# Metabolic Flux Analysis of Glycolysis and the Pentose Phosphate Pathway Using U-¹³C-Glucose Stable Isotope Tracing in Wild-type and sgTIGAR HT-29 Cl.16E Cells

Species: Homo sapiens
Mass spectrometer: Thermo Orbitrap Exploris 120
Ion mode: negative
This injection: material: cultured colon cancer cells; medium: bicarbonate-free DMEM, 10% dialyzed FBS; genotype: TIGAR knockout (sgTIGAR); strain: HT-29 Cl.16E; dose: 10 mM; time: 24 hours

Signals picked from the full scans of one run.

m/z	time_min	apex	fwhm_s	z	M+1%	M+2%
563.0544	6.61	5.3e5	3	2	76	-
88.0121	6.61	5.1e5	11	-	-	-
134.0087	6.61	2.5e5	11	-	-	-
624.1754	6.61	2.4e5	2	-	-	-
133.0053	6.61	2.0e5	6	-	-	-
87.0362	6.61	2.0e5	6	-	-	-
882.6295	6.61	2.0e5	2	1	39	54
179.0293	6.62	1.2e6	4	-	-	-
177.0225	6.62	8.7e5	2	-	-	-
129.0194	6.62	2.6e5	6	-	-	-
871.6382	6.62	2.3e5	3	2	76	-
624.1898	6.62	8.7e5	4	1	42	-
133.0328	6.62	6.2e5	8	-	-	-
310.5871	6.62	1.9e6	3	1	16	-
277.1056	6.62	1.5e6	3	1	29	-
308.0738	6.62	1.2e6	3	2	52	-
309.0773	6.62	1.1e6	3	-	-	-
343.0655	6.62	6.3e5	3	1	35	-
642.1576	6.62	6.2e5	6	-	-	-
275.0989	6.62	6.1e5	3	-	-	-
298.5718	6.62	3.9e5	3	-	-	-
135.0120	6.62	3.7e5	11	-	-	-
199.0441	6.62	3.3e5	11	-	-	-
341.0588	6.62	3.1e5	3	-	-	-
874.1467	6.62	2.4e5	3	-	-	-
133.0521	6.62	2.3e5	3	-	-	-
158.9391	6.62	2.1e5	3	-	-	-
625.1786	6.62	2.1e5	3	-	-	-
312.0917	6.62	2.0e5	3	-	-	-
316.0597	6.62	2.0e5	4	-	-	-
274.0956	6.63	1.7e6	4	-	-	-
338.0487	6.63	1.7e6	3	1	13	12
276.1023	6.63	1.2e6	4	-	-	-
137.0277	6.63	9.6e5	19	-	-	-
128.0353	6.63	7.7e5	4	-	-	-
340.0553	6.63	7.5e5	4	-	-	-
279.1123	6.63	5.4e5	3	-	-	-
134.0473	6.63	4.4e5	25	-	-	-
258.0917	6.63	3.1e5	2	-	-	-
299.0735	6.63	2.6e5	2	-	-	-
71.0324	6.63	2.4e5	1	-	-	-
345.0720	6.63	2.1e5	4	-	-	-
306.0673	6.63	1.5e6	3	-	-	-
306.0766	6.63	1.3e6	4	-	-	-
633.1267	6.63	1.3e6	6	-	-	-
143.0462	6.63	7.7e5	3	-	-	-
201.0710	6.63	7.1e5	4	1	24	18
342.0622	6.63	6.7e5	3	-	-	-
310.0902	6.63	6.0e5	3	-	-	-
256.0850	6.63	4.0e5	4	-	-	-
565.5620	6.63	3.7e5	4	2	67	-
298.0702	6.63	3.3e5	2	-	-	-
561.5495	6.63	3.2e5	2	-	-	-
297.0667	6.63	3.0e5	3	2	44	-
299.5751	6.63	2.7e5	3	-	-	-
145.0529	6.63	2.4e5	3	-	-	-
317.0630	6.63	2.2e5	3	-	-	-
203.0866	6.64	1.3e6	4	-	-	-
311.0887	6.64	8.5e5	3	2	35	-
254.0783	6.64	6.7e5	4	1	16	-
311.0935	6.64	6.4e5	3	-	-	-
112.0517	6.64	6.3e5	32	-	-	-
309.5784	6.64	6.2e5	3	-	-	-
296.0636	6.64	3.5e5	2	-	-	-
311.0839	6.64	3.3e5	4	2	49	-
312.0967	6.64	3.2e5	3	-	-	-
313.1001	6.64	2.9e5	3	-	-	-
175.0159	6.64	9.3e5	6	-	-	-
644.1638	6.64	3.2e5	2	-	-	-
130.0227	6.64	2.6e5	10	-	-	-
85.0295	6.64	2.6e5	8	-	-	-
259.0950	6.64	2.5e5	4	-	-	-
637.1404	6.65	1.3e6	6	-	-	-
177.0226	6.65	8.6e5	2	-	-	-
89.0154	6.65	7.5e5	11	-	-	-
173.0092	6.65	5.9e5	7	-	-	-
131.0261	6.65	2.7e5	6	-	-	-
649.1005	6.65	2.5e5	2	-	-	-
638.1436	6.65	1.4e6	6	-	-	-
281.0375	6.65	1.2e6	6	-	-	-
133.0328	6.65	6.5e5	3	-	-	-
132.0294	6.65	3.5e5	11	-	-	-
310.5817	6.65	3.4e5	3	-	-	-
74.0247	6.66	2.5e5	39	-	-	-
279.0218	6.66	2.2e5	4	-	-	-
635.1337	6.66	1.4e6	6	1	47	-
640.1506	6.66	1.1e6	6	1	50	-
672.0821	6.66	3.1e5	3	1	57	67
639.1474	6.67	9.4e5	6	-	-	-
177.0226	6.67	7.1e5	1	-	-	-
667.0643	6.67	4.1e5	2	-	-	-
669.0726	6.67	2.6e5	2	1	56	-
96.9696	6.67	4.8e5	17	-	-	-
660.1257	6.67	4.1e5	4	1	62	-
643.1608	6.67	4.0e5	6	-	-	-
634.1299	6.67	3.6e5	6	-	-	-
671.0803	6.67	2.8e5	3	-	-	-
645.1669	6.67	2.0e5	5	-	-	-
657.1154	6.67	4.2e5	3	1	63	-
659.1224	6.67	3.9e5	3	-	-	-
662.1326	6.68	3.2e5	3	1	61	46
681.1034	6.68	2.0e5	3	-	-	-
112.0122	6.69	1.6e6	1	-	-	-
655.1082	6.69	3.1e5	6	-	-	-
141.0170	6.69	1.3e6	7	-	-	-
448.0373	6.69	7.1e5	5	-	-	-
450.0440	6.69	2.6e5	5	-	-	-
111.0088	6.70	1.5e6	2	-	-	-
116.9285	6.70	4.4e5	2	-	-	-
449.0406	6.70	5.2e5	5	-	-	-
447.0339	6.71	6.2e5	4	-	-	-
442.0171	6.71	4.4e5	5	-	-	-
133.0143	6.71	3.8e5	11	-	-	-
92.0345	6.71	3.0e5	1	-	-	-
189.0405	6.72	4.0e5	3	-	-	-
78.9590	6.73	7.6e5	5	-	-	-
136.0243	6.73	6.6e5	4	-	-	-
92.0345	6.73	3.3e5	8	-	-	-
116.9286	6.73	7.2e5	2	-	-	-
141.0170	6.75	1.7e6	6	-	-	-
146.9660	6.76	8.8e5	5	-	-	-
143.9915	6.76	3.0e5	5	-	-	-
272.8832	6.77	2.8e5	5	-	-	-
116.9286	6.78	7.2e5	3	-	-	-
115.0222	6.79	1.9e6	1	-	-	-
114.0189	6.79	1.0e6	1	-	-	-
113.0155	6.79	8.6e5	1	-	-	-
178.0259	6.79	3.2e5	1	-	-	-
179.0292	6.79	3.1e5	1	-	-	-
114.0189	6.80	1.6e6	3	-	-	-
295.9845	6.80	1.4e6	3	-	-	-
113.0155	6.81	1.3e6	3	-	-	-
202.0788	6.81	5.6e5	4	-	-	-
134.8947	6.81	4.0e5	8	-	-	-
317.9664	6.81	3.9e5	4	-	-	-
96.9696	6.81	3.2e5	24	-	-	-
656.0098	6.81	2.4e5	5	-	-	-
636.5361	6.81	2.0e5	4	-	-	-
111.0088	6.81	1.4e6	2	-	-	-
112.0122	6.81	1.1e6	2	-	-	-
637.0379	6.81	1.0e6	5	-	-	-
634.0278	6.81	6.4e5	4	-	-	-
301.0137	6.81	5.5e5	3	1	10	-
89.0429	6.81	3.6e5	4	-	-	-
87.0087	6.81	2.3e5	4	-	-	-
615.0560	6.81	1.5e6	4	1	6	-
411.0218	6.81	1.1e6	4	-	-	-
612.0459	6.81	1.1e6	4	1	56	-
300.0103	6.81	5.8e5	4	-	-	-
402.9948	6.81	2.7e5	4	-	-	-
294.9934	6.81	2.6e5	4	-	-	-
89.0154	6.81	2.4e5	4	-	-	-
614.0526	6.82	1.3e6	4	-	-	-
636.0346	6.82	1.0e6	4	-	-	-
410.0184	6.82	9.0e5	4	-	-	-
192.0231	6.82	4.4e5	4	-	-	-
175.0159	6.82	4.0e5	4	-	-	-
297.0002	6.82	3.9e5	4	-	-	-
90.0188	6.82	3.5e5	4	-	-	-
659.0199	6.82	3.2e5	5	-	-	-
118.0412	6.82	3.2e5	4	-	-	-
134.0361	6.82	2.5e5	4	-	-	-
584.0438	6.82	2.3e5	3	-	-	-
624.5419	6.82	2.3e5	4	2	70	-
194.0298	6.82	2.0e6	4	-	-	-
179.0293	6.82	6.9e5	3	-	-	-
408.0117	6.82	6.7e5	4	-	-	-
589.0606	6.82	6.6e5	4	-	-	-
635.0313	6.82	4.9e5	4	-	-	-
134.8947	6.82	4.5e5	2	-	-	-
607.0293	6.82	4.0e5	4	1	18	15
299.0069	6.82	3.8e5	4	-	-	-
409.0151	6.82	3.6e5	4	-	-	-
203.0866	6.82	3.1e5	4	-	-	-
173.0092	6.82	2.9e5	4	-	-	-
658.0166	6.82	2.8e5	5	-	-	-
625.5451	6.82	2.0e5	3	2	58	-
111.0088	6.83	1.4e6	1	-	-	-
112.0121	6.83	1.1e6	3	-	-	-
178.0259	6.83	8.2e5	3	-	-	-
91.0505	6.83	3.1e5	25	-	-	-
133.0328	6.83	2.2e5	4	-	-	-
629.0104	6.83	2.1e5	5	-	-	-
177.0226	6.83	4.7e5	4	-	-	-
88.9880	6.84	2.0e5	15	-	-	-
111.0088	6.84	8.9e5	2	-	-	-
191.0198	6.86	8.6e5	2	-	-	-
116.9286	6.86	7.3e5	6	-	-	-
272.8832	6.86	2.5e5	12	-	-	-
194.9059	6.86	1.8e6	13	-	-	-
146.9660	6.86	1.0e6	2	-	-	-
500.9791	6.88	2.5e5	8	1	37	38
146.9660	6.88	1.3e6	1	-	-	-
92.0345	6.88	2.6e5	1	-	-	-
481.0038	6.89	2.9e5	8	-	-	-
477.9937	6.90	5.1e5	8	-	-	-
478.9971	6.90	6.9e5	8	1	35	-
500.9664	6.90	2.2e5	8	-	-	-
78.9590	6.91	3.6e5	2	-	-	-
78.9590	6.94	3.0e5	3	-	-	-
